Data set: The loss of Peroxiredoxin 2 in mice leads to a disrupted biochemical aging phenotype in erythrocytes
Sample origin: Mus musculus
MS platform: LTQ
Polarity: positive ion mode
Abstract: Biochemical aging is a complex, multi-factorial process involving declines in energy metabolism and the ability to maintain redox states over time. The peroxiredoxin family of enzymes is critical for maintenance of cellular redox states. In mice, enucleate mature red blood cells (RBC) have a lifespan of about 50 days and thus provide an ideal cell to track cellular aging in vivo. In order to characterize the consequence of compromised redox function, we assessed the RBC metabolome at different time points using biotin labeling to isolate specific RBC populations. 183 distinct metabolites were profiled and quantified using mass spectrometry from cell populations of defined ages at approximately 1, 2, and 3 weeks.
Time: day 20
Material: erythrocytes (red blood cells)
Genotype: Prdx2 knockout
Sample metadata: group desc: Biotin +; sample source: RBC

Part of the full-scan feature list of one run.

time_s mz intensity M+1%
315 258.1 1.3e5 -
315 292.0 1.3e5 -
315 358.1 9.3e4 -
315 774.4 2.8e5 45
315 365.3 9.0e4 -
315 412.0 8.6e4 -
316 435.4 3.8e5 -
316 423.2 1.3e5 31
316 272.1 1.2e5 -
317 329.9 8.4e5 23
317 322.4 2.8e5 -
317 335.2 2.2e5 -
317 313.0 2.2e5 29
317 372.1 1.9e5 21
317 329.2 1.7e5 -
317 336.5 1.4e5 -
317 434.4 1.2e5 -
317 419.1 9.8e5 27
317 747.3 1.5e5 -
317 753.2 9.9e4 -
317 857.3 9.5e4 -
317 752.4 9.3e4 -
317 856.2 8.4e4 -
318 858.9 4.1e5 48
318 441.3 3.3e5 30
318 853.4 2.9e5 38
318 337.9 2.4e5 -
318 713.2 1.7e5 -
318 290.1 1.7e5 -
318 295.3 1.2e5 -
318 289.3 9.3e4 -
318 279.0 9.2e5 22
318 301.2 2.2e5 -
318 825.6 1.3e5 -
318 854.0 1.2e5 -
318 834.8 1.1e5 -
318 130.2 1.1e5 -
318 375.3 1.1e5 -
318 720.0 1.1e5 -
318 296.1 9.7e4 -
318 431.4 9.2e4 -
318 829.9 8.7e4 69
318 433.4 9.4e4 -
319 274.0 9.1e5 16
319 257.2 2.9e5 27
319 399.2 2.6e5 -
319 311.3 2.6e5 25
319 477.9 2.3e5 32
319 421.3 1.5e5 26
319 458.1 1.2e5 -
319 723.4 1.0e5 -
319 415.3 9.8e4 -
319 728.7 8.7e4 75
319 852.4 8.4e4 -
319 102.2 5.4e5 -
319 386.2 1.8e5 -
319 394.5 1.5e5 -
319 200.2 1.4e5 -
319 434.2 1.3e5 -
319 273.3 1.2e5 -
319 378.2 8.6e4 -
321 376.1 1.6e5 -
321 381.3 1.0e5 -
321 292.1 8.8e4 -
321 400.0 9.0e5 29
321 405.3 2.7e5 31
321 290.1 2.0e5 30
321 383.2 1.0e5 -
321 742.5 1.4e5 49
321 411.6 1.0e5 -
322 396.1 9.2e5 25
322 344.2 1.1e5 -
322 438.0 8.6e4 -
322 288.1 1.6e5 30
322 380.1 1.5e5 -
322 385.3 8.9e4 -
322 303.3 8.4e4 -
323 520.1 4.3e5 34
323 304.1 2.4e5 26
323 550.7 1.9e5 43
323 302.1 1.4e5 -
323 343.4 1.1e5 -
323 426.2 1.0e5 -
323 790.5 1.2e5 58
323 768.5 3.0e5 58
323 811.5 2.5e5 -
323 394.5 1.3e5 -
323 827.1 1.0e5 -
324 414.1 9.5e4 -
324 214.3 3.2e5 18
325 472.1 6.1e5 22
325 380.1 4.1e5 25
325 477.4 1.4e5 -
325 444.2 9.5e4 -
325 568.3 9.3e4 43
325 400.2 9.2e4 -
326 526.1 1.7e6 30
326 548.3 2.5e5 38
326 302.1 1.1e5 -
326 812.5 2.8e5 -
326 470.2 2.4e5 -
326 544.3 1.9e5 33
326 826.5 1.7e5 32
326 409.3 9.3e4 -
326 475.5 8.4e4 -
326 502.1 2.5e6 28
326 524.3 3.8e5 -
326 772.5 1.3e5 53
326 450.1 9.4e4 -
326 456.2 8.7e4 -
327 520.3 5.6e5 26
327 542.4 1.5e5 43
327 478.1 2.7e5 42
327 654.0 1.3e5 -
327 444.0 1.0e5 -
327 554.2 8.1e4 34
328 425.4 1.8e5 -
328 678.3 1.5e5 37
328 722.4 1.3e5 31
328 639.5 9.1e4 -
328 458.2 6.7e5 28
328 414.2 5.4e5 34
328 426.1 5.3e5 42
328 528.2 4.0e5 35
328 382.2 2.6e5 34
328 546.3 2.6e5 49
328 634.4 2.3e5 39
328 590.3 2.3e5 37
328 530.2 2.0e5 37
328 318.1 1.9e5 -
328 551.4 1.5e5 54
328 813.5 1.4e5 62
328 431.3 1.2e5 -
328 411.2 1.2e5 -
328 595.4 1.0e5 40
328 550.3 8.1e4 -
328 463.3 2.8e5 31
328 507.4 1.5e5 36
328 413.5 1.2e5 -
328 375.3 8.5e4 -
328 319.2 8.5e4 -
329 307.0 1.3e6 20
329 365.8 4.8e5 -
329 329.3 3.3e5 31
329 828.6 3.1e5 69
329 324.3 3.0e5 -
329 323.4 2.8e5 -
329 370.1 1.7e5 24
329 470.1 7.1e5 34
329 475.4 1.0e5 -
330 504.3 1.5e5 37
330 500.1 1.1e5 -
330 302.0 1.2e5 -
330 320.2 1.2e5 -
330 303.2 1.1e5 -
331 428.1 6.6e5 28
331 496.3 5.6e5 24
331 518.3 2.0e5 -
331 433.4 1.4e5 -
331 363.1 1.0e5 -
331 454.1 3.8e5 25
331 425.4 2.3e5 -
331 420.2 2.1e5 -
331 361.4 9.9e4 -
331 421.2 9.7e4 -
331 794.5 3.2e5 57
331 160.9 1.3e5 -
332 362.0 4.0e5 -
332 345.1 1.2e5 -
332 484.2 8.1e4 48
332 522.3 2.4e5 19
332 552.3 2.0e5 35
332 332.2 1.8e5 30
332 367.3 1.3e5 -
332 594.3 9.7e4 39
332 682.0 9.2e4 39
332 337.2 8.2e4 -
333 816.5 1.4e6 47
333 530.2 8.4e5 34
333 480.1 8.2e5 23
333 832.4 7.4e5 52
333 856.5 4.9e5 50
333 834.5 4.6e5 61
333 544.3 2.8e5 29
333 768.5 2.7e5 51
333 790.5 1.7e5 37
333 469.4 1.6e5 -
333 502.3 1.4e5 -
333 648.4 1.2e5 38
333 782.6 1.2e5 -
333 806.5 9.3e4 55
333 331.3 8.2e4 -
333 518.4 6.7e5 33
333 766.5 3.2e5 47
333 756.5 3.0e5 47
333 753.5 1.8e5 38
333 681.2 1.1e5 -
333 767.5 1.1e5 -
333 243.2 9.8e4 26
333 517.7 9.7e4 -
333 441.3 8.9e4 -
333 820.5 8.5e4 66
334 496.4 7.3e5 29
334 810.5 2.4e5 -
334 340.1 2.0e5 35
334 356.2 1.5e5 -
334 826.4 8.7e4 50
334 464.2 3.8e5 33
334 292.1 1.1e5 -
334 336.2 1.0e5 -
334 380.2 8.2e4 -
334 442.1 1.8e6 28
334 454.1 1.2e5 -
334 484.1 1.0e5 -
335 447.3 2.6e5 38
335 508.1 1.3e5 37
335 346.1 1.3e5 20
335 270.4 1.3e5 22
336 734.5 2.7e5 49
336 744.5 1.2e5 53
336 650.4 2.7e5 37
336 704.5 9.2e4 -
336 200.9 8.3e4 -
337 731.5 3.5e5 54
337 173.0 9.6e4 -
338 723.6 1.0e5 -
338 456.2 1.4e7 26
338 461.4 2.1e6 29
338 439.2 6.2e5 26
338 498.0 4.7e5 32
338 897.2 4.6e5 80
338 892.8 2.4e5 -
338 899.6 1.2e5 46
339 892.4 1.1e5 -
339 754.6 8.5e4 -
339 394.4 1.5e5 -
340 426.2 9.3e4 45
340 755.5 9.1e4 -
340 330.1 1.7e5 20
340 752.4 1.5e5 -
342 781.9 2.4e5 -
342 101.2 8.8e4 -
342 782.6 4.9e5 54
342 762.5 2.3e5 23
342 563.4 8.2e4 42
343 470.1 1.1e6 28
343 475.4 1.4e5 35
344 760.5 1.9e6 44
344 524.4 3.5e5 31
345 548.1 2.3e5 24
345 818.3 8.0e4 -
346 839.5 9.0e4 65
347 440.0 3.2e5 31
347 482.1 8.2e4 -
347 370.1 1.0e5 30
348 484.2 1.5e6 29
348 489.4 2.4e5 30
350 810.5 1.6e6 54
350 181.0 1.1e5 -
350 370.0 2.0e5 18
352 832.5 8.8e5 52
352 284.3 9.6e4 31
352 768.3 9.6e4 -
353 809.9 3.2e5 -
353 419.0 9.1e4 -
354 407.1 2.7e5 -
354 180.2 9.3e4 -
354 391.0 3.0e6 25
354 803.0 8.4e5 52
354 450.0 7.4e5 26
354 413.3 6.2e5 26
354 798.7 4.2e5 45
354 799.3 3.3e5 -
354 407.9 2.9e5 43
354 449.3 2.2e5 -
354 406.2 1.6e5 -
354 801.6 1.0e5 -
354 491.5 8.4e4 -
355 498.2 2.9e5 31
355 388.0 1.6e5 34
357 426.1 1.0e5 -
357 825.9 8.6e4 -
357 784.5 3.0e5 -
358 785.7 2.4e5 -
359 338.4 9.8e4 25
360 762.5 1.8e6 47
360 454.0 8.0e5 32
360 412.8 4.2e5 22
360 836.4 1.8e5 25
360 495.6 1.2e5 -
360 807.8 2.1e6 24
360 810.2 1.2e6 -
360 409.4 3.0e5 -
360 453.3 2.5e5 -
360 759.5 1.7e5 -
360 801.1 1.4e5 -
360 817.1 9.7e4 61
360 798.6 8.6e4 -
360 827.0 2.7e5 -
361 805.4 3.5e7 -
361 395.1 2.9e7 23
361 807.1 7.2e6 -
361 411.5 2.9e6 -
361 730.5 8.9e4 -
361 811.0 5.6e6 49
361 786.5 4.5e6 45
361 764.5 1.7e5 -
361 801.7 1.6e5 -
361 800.5 1.1e5 -
361 495.3 1.0e5 -
361 407.9 8.3e4 -
362 802.5 6.2e5 -
362 417.3 7.3e5 26
363 160.9 1.3e5 -
365 811.3 1.4e5 -
365 827.4 8.1e4 71
366 409.1 6.9e5 31
366 204.7 4.4e5 -
366 206.7 2.4e5 -
366 819.4 1.3e5 -
367 172.9 8.1e5 -
367 819.7 1.0e5 -
367 328.7 8.1e4 -
367 174.9 4.8e5 -
367 177.0 2.9e5 -
367 176.0 1.2e5 -
368 206.1 1.2e5 -
369 394.5 2.7e5 -
369 788.5 8.1e5 46
370 483.9 2.2e5 30
370 810.6 2.6e5 43
370 804.7 2.0e5 -
371 411.2 3.3e5 -
371 148.9 6.9e5 -
371 207.9 1.1e5 -
371 803.9 8.7e4 -
372 180.7 1.4e6 -
372 194.8 4.4e5 -
372 806.5 1.7e5 -
372 746.3 1.2e5 51
372 163.1 1.0e5 -
372 394.5 2.8e5 -
372 164.2 1.1e5 -
372 407.4 8.8e4 -
372 302.5 8.4e4 -
373 354.2 9.0e5 22
373 412.0 1.9e5 -
373 401.4 1.2e5 41
373 302.8 1.0e5 -
373 338.2 9.3e4 -
373 102.2 5.1e5 9
373 198.8 3.3e5 -
373 666.2 2.0e5 39
373 834.5 1.3e5 62
373 208.7 1.9e5 -
374 811.2 1.6e5 -
374 828.3 1.4e5 -
374 832.1 1.1e5 -
374 824.7 9.4e4 71
374 833.1 1.8e5 -
374 806.8 1.1e5 -
374 445.4 8.4e4 38
374 423.0 8.6e5 27
374 861.6 1.0e5 58
375 419.0 1.6e6 28
375 853.6 4.4e5 60
375 435.4 3.9e5 -
375 856.9 2.5e5 81
375 858.9 2.3e5 -
375 391.1 1.7e5 -
375 204.1 1.7e5 -
375 833.9 1.7e5 -
375 422.3 1.3e5 -
375 863.3 1.0e5 25
375 166.1 9.8e4 -
375 426.2 9.3e4 -
375 829.1 3.4e5 -
375 434.5 2.3e5 -
375 857.2 2.0e5 -
375 851.9 1.5e5 -
375 441.3 1.3e5 34
375 186.9 1.2e5 -
375 440.0 9.2e4 -
376 829.6 3.6e5 43
376 436.0 1.4e5 -
376 827.3 8.9e4 -
376 852.8 2.5e5 -
376 359.3 1.9e5 -
376 810.6 1.5e5 -
376 636.2 1.2e5 50
376 200.0 1.0e5 -
376 436.7 8.9e4 -
376 433.3 8.5e4 -
377 610.2 1.8e5 -
377 812.3 1.8e5 -
377 101.2 9.9e4 -
377 164.9 4.8e5 -
377 411.7 3.1e5 22
377 196.8 2.3e5 -
378 200.8 1.3e5 -
